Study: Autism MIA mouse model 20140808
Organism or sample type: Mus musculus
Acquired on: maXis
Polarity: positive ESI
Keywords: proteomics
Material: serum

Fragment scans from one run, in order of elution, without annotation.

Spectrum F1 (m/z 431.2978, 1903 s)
mz Intensity
160.0333 77
180.9609 96
183.1017 82
189.0417 78
193.1317 87
331.2068 80
337.2084 80
368.7191 98
369.2004 95
395.2469 85
417.8857 96
420.3241 80
429.2912 82
431.2964 1000

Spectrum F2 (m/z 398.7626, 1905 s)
mz Intensity
159.0285 310
319.1930 514
321.2065 264
322.2066 268
337.2054 1000
338.2063 310
339.2257 753
339.2716 197
340.2237 268
358.2370 225
390.0416 215
395.9154 349
396.2602 222
398.7679 605

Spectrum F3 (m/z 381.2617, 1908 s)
mz Intensity
91.0529 128
171.0615 214
184.0688 133
222.0679 133
257.1199 142
260.8543 125
289.9117 147
292.1574 130
313.2114 130
326.1022 133
362.2546 157
374.7109 155
379.2279 152
381.2602 1000

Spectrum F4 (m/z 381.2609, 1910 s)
mz Intensity
84.9926 75
103.0052 100
171.0621 113
173.0827 73
174.0232 90
215.1447 90
264.2666 148
295.2007 93
295.3237 87
313.1560 73
315.1261 87
340.2277 91
346.8765 77
381.2617 1000

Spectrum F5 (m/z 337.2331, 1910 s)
mz Intensity
124.9916 317
192.9605 338
226.1073 260
234.9316 352
239.8764 437
247.1652 246
263.1075 296
296.1307 380
300.1133 359
309.8956 253
317.9492 232
326.9110 387
335.2688 275
337.2357 1000

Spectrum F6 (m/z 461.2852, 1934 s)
mz Intensity
163.0356 228
184.0688 162
202.0051 214
207.1299 169
216.1198 190
280.1508 203
319.2054 183
411.2418 172
416.6873 221
419.1996 190
430.1855 176
453.2820 179
459.2539 183
461.2796 1000

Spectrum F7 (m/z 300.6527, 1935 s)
mz Intensity
159.0536 529
162.9494 452
179.0000 481
184.0731 923
208.0036 481
213.0409 529
236.0604 558
238.8948 461
241.9904 490
271.1277 519
280.1458 471
280.1731 461
290.1402 577
292.1472 1000

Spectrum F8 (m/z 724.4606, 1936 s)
mz Intensity
103.0797 136
133.0882 149
147.1007 154
225.1691 108
231.1520 102
298.1946 116
369.7465 105
370.2054 100
425.7630 109
447.9589 117
703.4437 111
704.7574 109
706.5640 109
724.4706 1000

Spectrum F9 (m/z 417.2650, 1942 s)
mz Intensity
115.1238 194
124.9960 201
244.3098 194
289.2047 194
358.2259 208
386.1051 204
397.8324 233
403.2326 222
404.7913 208
408.7789 201
410.9113 233
414.7456 233
415.2791 215
417.2625 1000

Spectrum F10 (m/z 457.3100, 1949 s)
mz Intensity
159.1413 1000
186.1289 591
187.1246 609
193.1351 563
197.1312 545
215.1416 582
221.1323 582
247.1903 682
292.1470 627
343.2132 709
347.2499 655
359.2009 655
407.7848 563
415.2813 618

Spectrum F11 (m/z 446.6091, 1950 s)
mz Intensity
147.1018 315
159.1431 310
208.9770 304
235.1526 299
275.1567 342
295.2108 353
337.2078 1000
364.1666 310
396.9009 299
418.3044 337
425.2451 321
426.3116 342
443.7104 429
444.9355 641

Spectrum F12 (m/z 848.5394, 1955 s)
mz Intensity
194.1388 555
222.0086 394
277.2021 416
299.2008 423
343.1936 445
359.2766 394
380.2703 409
495.3033 401
540.2681 416
562.0208 423
783.6570 401
807.9955 963
844.5693 496
848.5407 1000

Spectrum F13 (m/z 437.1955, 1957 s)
mz Intensity
108.0914 255
143.0732 255
174.9974 255
186.1247 294
208.1382 279
208.9624 270
220.9727 260
241.9779 299
289.3565 323
366.8729 294
372.6849 274
391.7437 274
402.2265 299
437.1904 1000

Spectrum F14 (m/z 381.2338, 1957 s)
mz Intensity
138.0612 300
147.0920 387
160.0733 344
173.0563 294
174.1567 294
184.0714 294
207.2556 350
228.1297 306
229.0045 288
238.1146 319
251.1351 325
289.1638 337
330.0782 425
381.2312 1000

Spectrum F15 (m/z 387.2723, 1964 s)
mz Intensity
136.9282 216
178.0754 341
184.0661 311
239.2607 240
297.1579 299
306.1124 299
317.1516 245
322.1429 240
324.9220 335
331.2162 473
344.9900 210
371.8834 341
376.2869 287
387.2709 1000

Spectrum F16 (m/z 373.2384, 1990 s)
mz Intensity
145.0782 415
173.0905 333
184.0743 333
237.1248 363
268.8472 437
277.1526 319
320.7669 341
330.8812 400
337.1937 378
338.8864 407
349.9123 319
371.1714 733
371.2259 378
373.2337 1000

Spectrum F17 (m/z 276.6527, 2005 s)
mz Intensity
57.0011 488
67.0794 595
104.1100 548
136.9338 1000
149.0230 571
154.9428 536
175.8746 571
184.0726 500
192.9797 536
195.1042 548
234.1123 524
239.9933 524
250.9401 619
268.1451 571

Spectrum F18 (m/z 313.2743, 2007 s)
mz Intensity
124.9960 517
136.9294 637
138.8312 505
180.9528 593
184.0725 494
192.9742 571
196.9221 517
234.0606 571
242.0648 571
277.1692 615
286.9536 571
293.1883 539
311.2375 517
313.2781 1000

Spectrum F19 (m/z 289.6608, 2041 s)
mz Intensity
129.8306 347
136.9307 395
163.1170 361
167.0369 551
233.9148 374
239.7718 381
240.0973 585
245.1126 381
254.9662 354
269.1443 388
270.9807 395
277.1519 1000
280.1368 361
286.1576 435

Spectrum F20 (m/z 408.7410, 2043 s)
mz Intensity
166.0621 536
180.9530 756
184.0735 583
240.0983 520
245.0643 583
319.1959 599
321.2032 968
337.2014 874
339.2273 622
356.2308 449
357.2287 472
385.7775 472
406.8910 512
408.7420 1000

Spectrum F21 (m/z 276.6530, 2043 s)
mz Intensity
112.9876 780
180.9450 1000
184.0693 864
198.9366 763
203.1119 559
212.1396 831
227.9081 661
236.0429 627
236.9415 661
240.0954 796
246.0881 729
248.9254 644
252.0441 593
256.1361 796

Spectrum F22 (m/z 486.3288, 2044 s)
mz Intensity
159.1326 924
166.0915 609
193.1304 924
203.1740 674
208.1378 707
209.8028 630
215.1478 902
222.1362 620
249.1799 696
313.2797 1000
329.1968 609
419.2445 663
471.2880 641
477.2954 652

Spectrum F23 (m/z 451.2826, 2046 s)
mz Intensity
133.0976 154
184.0733 282
195.0543 162
208.1328 154
246.1253 170
272.1701 209
279.1093 165
297.1500 162
319.1538 154
339.2198 168
422.2792 182
448.7787 271
449.2742 204
451.2820 1000

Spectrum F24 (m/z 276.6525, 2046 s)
mz Intensity
107.0810 672
112.9960 754
124.9961 721
140.9597 738
191.1913 656
195.9134 853
201.9487 721
234.9498 902
237.1250 1000
237.9616 606
239.0979 639
256.0496 803
268.1371 918
269.0528 803

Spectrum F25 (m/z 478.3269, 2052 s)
mz Intensity
173.1245 79
201.1299 80
222.1598 86
239.0855 76
250.1815 77
370.0031 82
417.9466 77
421.7561 80
454.2612 82
475.3048 800
475.3685 82
475.8111 1000
475.9886 94
476.3132 340

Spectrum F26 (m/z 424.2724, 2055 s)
mz Intensity
117.0886 83
189.0691 72
194.1113 99
197.1036 98
241.1346 72
277.1428 80
345.2082 77
371.1401 80
372.6970 81
375.6703 95
385.2969 93
392.2679 72
416.3507 75
424.2729 1000

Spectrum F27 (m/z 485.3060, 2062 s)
mz Intensity
153.1013 483
154.0925 508
171.1157 517
190.1422 483
191.1316 466
222.1509 466
230.1405 517
259.1838 500
266.1900 822
408.2696 483
445.7860 483
482.3188 763
483.2971 1000
483.7855 542

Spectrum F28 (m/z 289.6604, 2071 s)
mz Intensity
150.0417 413
162.9441 355
184.0734 398
198.9717 355
204.0563 493
220.9995 370
221.2478 442
236.9900 413
240.0998 804
243.7289 551
260.1354 449
281.1529 1000
282.1670 398
286.7615 377

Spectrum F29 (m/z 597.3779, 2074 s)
mz Intensity
133.0872 566
147.1042 579
157.1061 403
184.0729 390
189.1531 478
219.1735 390
260.1643 390
401.2399 434
549.3744 415
575.6601 384
592.3776 371
593.8872 447
594.5331 459
597.3755 1000

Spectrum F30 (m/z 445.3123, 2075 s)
mz Intensity
94.8661 161
158.0397 136
162.9493 145
193.1401 148
210.9652 170
243.0993 128
255.0105 153
290.1631 150
316.1647 142
332.6959 167
340.2220 136
426.3711 128
443.7944 159
445.3154 1000

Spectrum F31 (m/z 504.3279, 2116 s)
mz Intensity
133.0871 148
145.1235 126
159.1349 136
161.1224 151
191.1332 156
253.1654 133
339.2521 136
348.3105 131
389.7116 146
474.3236 141
485.3127 210
500.9800 136
501.3567 136
504.3259 1000

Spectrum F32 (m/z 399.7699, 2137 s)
mz Intensity
124.9990 505
135.0801 442
163.0124 495
281.1493 453
319.1895 1000
321.2046 684
331.1561 453
337.2018 705
338.2108 484
339.2216 779
339.4101 484
340.2207 832
380.3092 453
399.7713 610

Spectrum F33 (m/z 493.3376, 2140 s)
mz Intensity
159.1352 630
184.0757 779
186.1262 653
195.0059 520
201.1214 536
203.1643 953
215.1420 953
237.1650 472
259.1732 1000
275.1897 465
295.6892 480
399.2733 527
490.3419 606
491.3107 472

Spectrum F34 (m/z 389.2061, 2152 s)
mz Intensity
103.9874 216
149.0190 242
302.8784 172
319.1981 238
321.2227 181
331.2210 132
332.8406 128
348.7116 291
348.9418 225
366.0889 185
371.2163 198
387.2074 154
387.2348 172
389.2093 1000

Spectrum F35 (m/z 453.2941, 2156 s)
mz Intensity
187.0537 123
280.1996 166
301.8584 144
314.9421 128
319.2122 166
322.2123 136
328.1340 147
333.2034 134
357.4357 180
392.1965 120
392.8505 155
413.2602 177
450.2429 131
453.2920 1000

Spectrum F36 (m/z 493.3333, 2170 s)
mz Intensity
171.1210 348
172.1318 315
184.0773 315
200.1433 315
222.1501 365
248.8373 420
252.1575 321
253.1499 343
288.1979 354
297.1786 354
478.3484 326
490.3090 1000
490.9755 674
491.2984 387

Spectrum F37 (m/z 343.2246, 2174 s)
mz Intensity
92.0593 178
141.1366 92
153.1313 142
240.2458 113
260.9281 175
262.8878 113
279.2684 145
301.2127 116
302.1936 104
325.2159 368
326.2169 211
327.2162 110
341.2917 131
343.2254 1000

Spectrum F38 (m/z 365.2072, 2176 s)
mz Intensity
125.0004 84
161.1267 88
172.0612 109
184.1794 73
205.1456 86
226.9510 114
233.2671 90
264.2664 64
271.8386 94
281.0757 71
285.1911 118
301.8913 73
347.8730 122
365.2052 1000

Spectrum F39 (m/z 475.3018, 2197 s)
mz Intensity
131.1048 315
135.0016 329
200.1472 413
200.9215 273
211.0578 364
248.8250 364
282.8726 343
310.9152 273
317.2123 280
321.1948 336
333.2114 399
387.2630 287
471.3240 301
475.3010 1000

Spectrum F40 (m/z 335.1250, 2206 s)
mz Intensity
99.0856 109
142.1045 124
173.0538 135
184.0796 182
229.1040 115
262.9589 94
322.2036 138
332.3253 121
332.3375 106
332.3449 147
332.8116 100
333.2072 100
333.3420 94
335.1272 1000

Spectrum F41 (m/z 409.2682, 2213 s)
mz Intensity
120.9937 163
125.0050 146
166.0710 160
176.9841 150
184.0753 248
241.2520 180
262.2551 173
263.7336 177
265.2827 201
335.1741 204
337.1866 150
341.2040 170
398.3596 208
409.2622 1000

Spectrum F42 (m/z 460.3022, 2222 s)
mz Intensity
94.9299 20
158.9558 19
184.0730 27
185.0764 27
257.1900 26
270.2051 23
287.1454 22
293.1881 19
355.2137 22
369.2612 20
446.2479 21
457.7889 28
458.3422 28
460.3007 1000

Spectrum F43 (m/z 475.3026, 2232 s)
mz Intensity
123.1179 173
139.0257 127
151.1545 158
172.1134 136
209.1034 142
211.0315 136
244.1637 170
323.2253 111
359.2088 111
393.2095 130
446.7144 177
457.4106 136
473.3501 115
475.2974 1000

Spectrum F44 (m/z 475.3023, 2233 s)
mz Intensity
132.9851 309
147.1042 323
153.0034 338
175.1686 316
196.1053 323
241.1467 309
266.1803 353
319.0312 404
421.2416 404
438.7899 353
472.2346 338
472.4247 427
473.3188 809
475.2999 1000

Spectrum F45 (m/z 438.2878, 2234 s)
mz Intensity
125.0048 61
151.8275 81
155.0616 76
155.1705 70
162.9466 71
290.6842 93
300.0165 78
338.8789 64
359.2464 64
371.1666 59
394.8751 76
396.9205 70
435.3065 78
438.2857 1000

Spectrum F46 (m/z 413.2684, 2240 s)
mz Intensity
164.0248 192
184.0717 162
240.0982 142
296.9011 162
319.1878 142
343.1350 185
343.2050 179
359.3410 185
372.1713 172
377.2946 169
401.2946 159
410.2507 159
410.9276 225
413.2657 1000

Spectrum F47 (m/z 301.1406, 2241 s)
mz Intensity
82.9354 150
172.9100 158
184.0689 169
195.1070 177
212.2349 113
231.0827 128
245.1092 90
246.0939 188
247.2400 169
262.1052 105
265.2523 158
291.1829 169
301.1396 1000

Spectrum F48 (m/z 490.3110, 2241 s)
mz Intensity
131.1115 239
147.1091 202
154.1221 275
226.9451 183
239.2546 225
267.8407 197
281.1525 202
334.9263 206
433.2429 183
461.2076 252
468.2849 188
487.3918 225
488.3387 197
490.3080 1000

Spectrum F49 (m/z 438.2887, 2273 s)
mz Intensity
159.1189 217
337.1645 152
405.2876 91
435.8004 239
438.2885 1000

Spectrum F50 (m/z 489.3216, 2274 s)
mz Intensity
159.1366 79
230.1739 83
329.6960 58
387.2471 69
428.1180 107
459.3181 143
461.2037 90
486.3813 75
486.8304 107
487.2692 60
487.3401 73
487.3802 79
487.6951 94
489.3213 1000

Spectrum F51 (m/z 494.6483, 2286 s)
mz Intensity
184.0741 1000
188.1348 950
221.1382 721
266.1865 869
267.2126 869
268.1724 754
273.1776 590
334.1222 836
453.8490 836
455.3328 639
474.3409 917
482.3253 754
491.3281 623
491.8262 672

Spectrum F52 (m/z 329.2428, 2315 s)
mz Intensity
200.9608 215
286.2816 723
307.1328 269
307.8999 85
310.3038 338
310.3354 362
326.9612 254
327.2214 331
327.2812 285
329.2413 1000

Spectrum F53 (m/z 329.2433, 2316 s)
mz Intensity
101.8942 318
141.8867 55
185.0253 55
185.0929 291
231.1373 264
240.2739 418
250.2478 273
273.1256 155
287.2941 364
311.3149 345
327.1987 318
327.2311 191
327.3858 436
329.2411 1000

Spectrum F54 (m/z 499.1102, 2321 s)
mz Intensity
171.1028 95
184.0690 90
218.1621 81
239.8025 114
339.0622 81
347.9312 90
348.1064 141
349.1108 143
352.7337 85
496.3227 201
497.3054 91
497.3311 182
497.3636 98
499.1101 1000

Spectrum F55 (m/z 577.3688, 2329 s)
mz Intensity
193.1295 272
233.8149 259
299.8453 267
311.1577 263
353.2128 293
540.3511 272
541.3575 418
558.0243 603
558.7370 280
573.8483 306
574.3809 371
575.3989 293
575.4084 448
577.3706 1000

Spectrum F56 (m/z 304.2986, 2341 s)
mz Intensity
171.0171 104
173.1063 123
188.9817 138
205.1089 141
212.2422 154
213.2371 129
242.2352 123
264.2247 66
272.9416 97
290.1796 113
294.1187 154
294.8694 47
304.2988 1000

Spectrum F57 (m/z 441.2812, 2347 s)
mz Intensity
95.0830 87
161.1342 77
166.9920 77
177.9984 68
230.1555 89
304.1879 72
370.2858 82
371.1703 80
372.3127 81
438.2983 115
438.7809 71
439.2605 74
439.3359 81
441.2851 1000

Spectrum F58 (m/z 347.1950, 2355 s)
mz Intensity
124.9985 98
154.1545 100
184.0692 65
185.0877 56
243.0128 63
245.0567 63
263.1272 67
264.2573 69
303.1735 83
305.1154 61
345.1163 65
345.1532 69
345.2039 76
347.1982 1000

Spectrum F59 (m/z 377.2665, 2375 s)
mz Intensity
117.0736 60
156.1283 64
163.1094 60
177.0794 56
189.1239 59
281.2129 64
287.2436 56
288.2589 60
295.1837 57
316.1684 57
331.1781 57
375.2185 80
375.2517 100
377.2631 1000

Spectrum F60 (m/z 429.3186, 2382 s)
mz Intensity
151.0742 73
166.0995 77
178.1025 70
226.9494 141
289.1107 65
301.1309 91
333.9599 89
336.3370 75
361.8527 80
389.3284 82
408.8873 75
426.2857 70
427.3127 79
429.3193 1000
